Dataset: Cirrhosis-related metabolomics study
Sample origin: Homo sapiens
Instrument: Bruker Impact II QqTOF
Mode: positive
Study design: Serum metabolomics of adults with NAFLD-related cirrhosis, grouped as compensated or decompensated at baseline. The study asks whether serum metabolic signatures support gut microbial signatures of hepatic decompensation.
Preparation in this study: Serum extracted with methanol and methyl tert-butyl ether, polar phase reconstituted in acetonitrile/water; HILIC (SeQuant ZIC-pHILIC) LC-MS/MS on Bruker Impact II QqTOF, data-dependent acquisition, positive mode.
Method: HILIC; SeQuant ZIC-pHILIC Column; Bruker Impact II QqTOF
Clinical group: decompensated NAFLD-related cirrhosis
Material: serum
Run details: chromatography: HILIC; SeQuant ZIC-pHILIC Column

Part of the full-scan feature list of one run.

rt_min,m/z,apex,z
0.53,159.066,6.1e2,-
0.53,391.284,6.0e2,-
0.53,115.070,7.1e2,-
0.53,211.169,6.1e2,-
0.57,117.091,5.1e2,-
0.59,168.070,6.1e2,-
0.59,227.200,5.3e2,-
0.59,244.191,4.6e2,-
0.61,345.205,7.7e2,-
0.61,109.101,4.8e2,-
0.63,115.073,7.7e2,-
0.65,123.083,4.4e2,-
0.65,269.248,4.9e2,-
0.65,124.039,4.4e2,-
0.69,89.059,5.6e2,-
0.73,73.064,7.0e2,-
0.73,305.184,4.9e2,-
0.74,347.197,6.6e2,-
0.76,246.205,6.6e2,-
0.76,419.318,6.5e2,-
0.76,144.982,6.2e2,-
0.76,251.990,5.6e2,-
0.76,348.310,5.5e2,-
0.76,137.072,4.2e2,-
0.77,109.076,5.9e2,-
0.79,314.145,5.3e2,-
0.79,102.128,6.3e2,-
0.80,240.053,6.5e2,-
0.80,403.092,5.8e2,-
0.80,171.102,5.3e2,-
0.80,185.117,5.1e2,-
0.85,153.068,5.8e2,-
0.85,283.262,5.6e2,-
0.86,141.114,7.4e2,-
0.86,168.073,5.8e2,-
0.87,344.227,7.5e2,-
0.87,239.149,7.2e2,-
0.90,368.066,5.8e2,-
0.91,420.332,9.1e2,-
0.91,621.393,7.3e2,-
0.91,305.187,4.5e2,-
0.93,168.068,5.8e2,-
0.94,347.195,8.4e2,-
0.94,345.206,7.5e2,-
0.94,130.087,6.0e2,-
0.94,378.089,6.5e2,-
0.94,340.034,4.1e2,-
0.97,339.345,7.9e2,-
0.97,255.231,6.4e2,-
1.00,195.123,1.4e3,-
1.03,113.060,6.7e2,-
1.03,152.082,6.6e2,-
1.03,146.082,5.4e2,-
1.03,283.262,5.2e2,-
1.03,172.134,4.8e2,-
1.04,296.116,7.5e2,-
1.04,130.087,7.3e2,-
1.04,155.107,6.1e2,-
1.04,621.397,5.5e2,-
1.05,171.102,6.0e2,-
1.05,251.990,4.0e2,-
1.06,159.066,7.5e2,-
1.06,240.054,5.7e2,-
1.06,109.076,5.4e2,-
1.08,433.240,7.0e2,-
1.08,376.344,7.0e2,-
1.08,305.185,6.3e2,-
1.08,136.062,6.1e2,-
1.08,293.137,5.4e2,-
1.08,419.315,5.0e2,-
1.16,241.004,8.1e2,-
1.16,128.082,4.7e2,-
1.19,725.275,2.4e3,-
1.19,588.357,1.2e3,-
1.19,564.348,1.0e3,-
1.22,664.458,1.2e3,-
1.22,508.314,7.2e2,-
1.22,535.330,7.1e2,-
1.22,491.295,5.8e2,-
1.27,369.352,2.3e3,-
1.30,358.241,1.2e3,-
1.33,316.192,1.6e3,-
1.33,201.076,6.4e2,-
1.34,183.064,9.4e2,-
1.39,388.253,6.9e2,-
1.39,73.065,5.7e2,-
1.39,516.095,2.9e3,-
1.39,153.055,2.4e3,-
1.39,499.070,2.2e3,-
1.44,232.064,3.1e3,-
1.44,182.118,1.3e3,-
1.44,498.122,1.1e3,-
1.44,115.075,7.4e2,-
1.48,185.082,2.0e3,-
1.48,249.090,1.9e3,-
1.53,484.106,2.5e3,-
1.57,701.146,1.6e3,-
1.57,512.084,8.6e2,-
1.57,220.044,7.1e2,-
1.62,203.092,8.5e2,-
1.62,154.087,7.8e2,-
1.62,457.096,3.8e2,-
1.67,234.043,2.2e3,-
1.67,251.069,2.0e3,-
1.67,155.071,1.5e3,-
1.72,239.149,4.7e2,-
1.81,722.507,2.1e3,-
1.91,113.060,3.0e3,-
1.91,304.176,3.0e3,-
1.91,281.248,2.6e3,-
1.96,573.073,3.0e3,-
1.96,923.636,3.0e3,-
1.96,592.415,2.8e3,-
1.96,607.428,2.8e3,3
1.96,725.509,2.4e3,-
2.01,694.483,3.0e3,-
2.01,656.126,2.8e3,3
2.01,554.387,2.8e3,-
2.01,475.291,2.7e3,-
2.06,670.800,3.0e3,3
2.06,699.822,3.0e3,3
2.06,968.665,2.9e3,-
2.06,902.620,2.9e3,-
2.06,752.518,2.8e3,-
2.06,569.063,2.8e3,-
2.06,539.714,2.7e3,-
2.06,719.162,2.7e3,-
2.06,809.558,2.6e3,-
2.06,588.744,2.6e3,-
2.06,606.422,2.5e3,-
2.06,689.816,2.5e3,-
2.06,549.718,2.4e3,-
2.06,450.319,2.4e3,-
2.06,801.888,2.3e3,-
2.11,748.850,3.1e3,3
2.11,743.847,2.9e3,3
2.11,729.170,2.9e3,3
2.11,487.336,2.8e3,-
2.11,753.186,2.8e3,3
2.11,811.564,2.4e3,-
2.11,845.578,2.4e3,-
2.16,782.539,3.0e3,3
2.16,797.550,3.0e3,1
2.16,529.338,3.0e3,-
2.16,733.841,2.9e3,3
2.16,704.823,2.8e3,3
2.16,465.322,2.7e3,-
2.16,824.568,2.7e3,-
2.16,831.570,2.6e3,-
2.16,705.816,2.6e3,-
2.16,657.455,2.6e3,-
2.16,874.600,2.5e3,-
2.16,772.866,2.3e3,3
2.16,768.860,2.2e3,-
2.21,536.342,3.0e3,-
2.21,708.483,3.0e3,-
2.21,816.563,2.9e3,-
2.21,783.538,2.8e3,-
2.21,445.280,2.5e3,-
2.21,793.208,2.4e3,-
2.21,777.870,2.3e3,-
2.26,754.518,2.6e3,-
2.26,456.317,2.6e3,-
2.26,817.567,2.6e3,-
2.26,826.568,2.4e3,-
2.26,787.875,2.4e3,-
2.26,730.166,1.7e3,3
2.31,719.002,2.7e3,-
2.31,442.302,2.7e3,-
2.31,434.275,2.5e3,-
2.31,97.101,1.9e3,-
2.31,733.763,1.9e3,-
2.31,712.244,1.6e3,-
2.36,486.328,3.1e3,-
2.36,504.336,3.0e3,-
2.36,547.218,2.8e3,-
2.36,808.536,2.3e3,-
2.36,752.021,2.2e3,-
2.36,744.771,2.1e3,-
2.36,774.535,2.0e3,-
2.36,700.985,1.8e3,-
2.36,686.726,1.6e3,-
2.36,701.235,1.4e3,-
2.42,211.132,2.6e3,-
2.42,653.953,2.3e3,-
2.42,117.091,2.2e3,-
2.42,723.003,2.1e3,-
2.42,839.577,2.0e3,-
2.42,730.010,1.9e3,-
2.42,147.102,1.8e3,-
2.42,741.265,1.8e3,-
2.42,777.045,1.7e3,-
2.42,633.421,1.6e3,-
2.42,697.235,1.6e3,-
2.42,716.492,1.5e3,-
2.42,693.981,1.5e3,-
2.42,730.754,1.5e3,-
2.46,472.313,3.1e3,-
2.46,560.367,3.1e3,-
2.46,648.421,2.5e3,-
2.46,446.295,2.4e3,-
2.46,722.752,2.2e3,-
2.46,748.022,2.1e3,-
2.46,745.017,1.9e3,2
2.46,762.782,1.7e3,2
2.46,719.249,1.7e3,-
2.46,686.975,1.7e3,-
2.46,766.783,1.6e3,-
2.46,137.096,1.6e3,-
2.46,679.221,1.4e3,-
2.46,807.060,1.4e3,-
2.46,693.734,1.3e3,-
2.46,780.795,1.3e3,-
2.51,315.217,2.8e3,-
2.51,402.269,2.8e3,-
2.51,590.375,2.0e3,-
2.51,792.050,1.8e3,-
2.51,803.059,1.6e3,-
2.51,810.562,1.6e3,-
2.51,209.118,1.6e3,-
2.51,727.255,1.4e3,-
2.51,1000.101,1.2e3,-
2.56,297.191,3.1e3,-
2.56,129.055,3.1e3,-
2.56,546.350,2.4e3,-
2.56,608.387,2.4e3,-
2.56,103.075,2.0e3,-
2.56,795.804,1.8e3,-
2.56,785.295,1.7e3,-
2.56,265.165,1.5e3,-
2.56,257.103,1.5e3,-
2.56,759.279,1.5e3,-
2.56,213.113,1.3e3,-
2.61,251.128,3.1e3,-
2.61,400.254,3.0e3,-
2.61,157.086,2.9e3,-
2.61,167.034,2.4e3,-
2.61,429.249,2.0e3,-
2.61,143.107,1.5e3,-
2.61,669.469,1.5e3,-
2.61,165.091,1.4e3,-
2.61,708.990,1.3e3,-
2.61,450.270,1.2e3,-
2.61,684.477,1.0e3,-
2.66,415.233,2.4e3,-
2.66,356.228,2.3e3,-
2.66,139.076,2.1e3,-
2.66,273.134,2.0e3,-
2.66,295.175,1.8e3,-
2.66,781.294,1.6e3,-
2.66,796.051,1.5e3,-
2.66,741.761,1.4e3,-
2.66,813.818,1.3e3,-
2.66,767.530,1.2e3,-
2.66,707.296,1.1e3,-
2.71,105.091,2.8e3,-
2.71,327.202,2.7e3,-
2.71,198.149,2.1e3,-
2.71,143.070,2.1e3,-
2.71,243.123,1.7e3,-
2.71,422.241,1.7e3,-
2.71,430.264,1.5e3,-
2.71,161.117,1.5e3,-
2.71,666.257,1.4e3,-
2.71,419.227,1.3e3,-
2.71,825.070,1.1e3,-
2.76,315.134,3.1e3,-
2.76,181.086,2.7e3,-
2.76,665.245,2.2e3,-
2.76,904.591,2.2e3,1
2.76,231.088,2.0e3,-
2.76,386.239,1.9e3,-
2.76,344.171,1.9e3,-
2.76,724.506,1.4e3,-
2.76,724.709,1.2e3,-
2.76,799.803,1.2e3,-
2.76,680.880,1.1e3,-
2.76,752.767,1.1e3,-
2.76,763.775,1.1e3,-
2.76,779.530,9.7e2,-
2.81,788.550,1.8e3,2
2.81,342.212,1.6e3,-
2.81,762.532,1.4e3,2
2.81,818.067,1.2e3,-
2.81,760.022,1.2e3,-
2.81,695.688,1.1e3,-
2.81,828.330,1.0e3,-
2.81,842.585,8.2e2,2
2.86,105.070,2.7e3,-
2.86,203.128,2.7e3,-
2.86,190.107,2.5e3,-
2.86,213.078,1.7e3,-
2.86,330.156,1.6e3,-
2.86,695.486,1.6e3,-
2.86,582.243,1.1e3,-
2.86,86.096,1.0e3,-
2.86,850.841,1.0e3,-
2.86,698.684,9.2e2,-
2.91,490.287,2.7e3,-
2.91,185.118,2.6e3,-
2.91,789.492,2.1e3,-
2.91,510.234,1.8e3,-
2.91,608.133,1.8e3,-
2.91,132.102,1.7e3,-
2.91,654.458,1.6e3,-
2.91,772.465,1.5e3,-
2.91,690.472,1.4e3,-
2.91,701.294,1.2e3,-
2.91,261.098,1.1e3,-
2.91,643.441,9.6e2,-
2.91,167.071,9.5e2,-
2.91,818.312,9.2e2,-
2.91,704.694,9.1e2,-
2.91,782.037,7.9e2,-
2.96,253.143,2.8e3,-
2.96,446.260,2.4e3,-
2.96,167.107,1.6e3,-
2.96,803.310,1.2e3,-
2.96,716.301,1.0e3,-
2.96,825.566,1.0e3,-
2.96,715.903,9.3e2,-
2.96,875.858,8.9e2,-
2.96,882.614,8.8e2,-
2.96,842.844,8.4e2,-
3.01,176.071,2.9e3,-
3.01,137.060,2.9e3,-
3.01,301.119,2.4e3,-
3.01,402.233,2.0e3,-
3.01,777.788,1.2e3,-
3.01,710.161,1.1e3,-
3.01,149.024,1.1e3,-
3.01,876.609,9.2e2,-
3.01,722.505,9.2e2,-
3.01,854.344,8.5e2,-
3.01,696.480,7.0e2,-
3.06,94.065,2.2e3,-
3.06,127.076,1.5e3,-
3.06,115.095,1.4e3,-
3.06,81.033,1.2e3,-
3.06,836.082,1.1e3,-
3.06,127.040,1.1e3,-
3.06,857.593,1.1e3,-
3.06,675.274,1.1e3,-
3.06,771.029,1.0e3,-
3.06,716.102,9.7e2,-
3.06,723.748,9.0e2,-
3.06,358.208,7.7e2,-
3.11,188.128,2.3e3,-
3.11,333.144,2.1e3,-
3.11,726.159,1.1e3,-
3.11,756.274,1.0e3,-
3.11,748.124,9.7e2,-
3.11,144.102,9.7e2,-
3.11,707.096,7.8e2,-
3.16,159.066,2.8e3,-
3.16,248.149,1.4e3,-
3.16,781.536,1.1e3,-
3.16,788.303,1.1e3,-
3.16,890.611,1.0e3,-
3.16,753.017,9.9e2,-
3.16,821.822,9.7e2,-
3.16,649.253,8.9e2,-
3.16,786.154,7.4e2,-
3.16,840.082,7.1e2,-
3.16,727.249,6.7e2,-
3.20,171.066,2.4e3,-
3.20,280.175,1.3e3,-
3.20,116.071,1.2e3,-
3.20,771.339,1.1e3,-
3.20,839.828,1.0e3,-
3.20,749.264,7.8e2,-
3.20,880.103,5.9e2,-
3.25,829.071,1.1e3,-
3.25,843.335,8.9e2,-
3.25,800.301,8.7e2,-
3.25,701.892,8.2e2,-
3.25,684.379,7.7e2,-
3.30,690.479,1.5e3,-
3.30,483.298,1.3e3,-
3.30,822.066,9.4e2,-
3.30,675.477,9.3e2,-
3.30,780.339,8.7e2,-
3.30,747.926,7.4e2,-
3.30,744.921,6.6e2,-
3.35,299.149,1.6e3,-
3.35,284.062,1.5e3,-
3.35,710.696,1.2e3,-
3.35,742.323,1.1e3,-
3.35,643.448,1.0e3,-
3.35,502.309,9.7e2,-
3.35,783.744,9.6e2,-
3.35,872.356,9.1e2,-
3.35,734.108,8.6e2,-
3.40,763.770,1.2e3,-
3.40,722.303,1.1e3,-
3.40,854.579,1.0e3,-
3.40,851.088,9.8e2,-
3.40,486.197,9.5e2,-
3.40,712.899,8.1e2,-
3.40,105.037,7.2e2,-
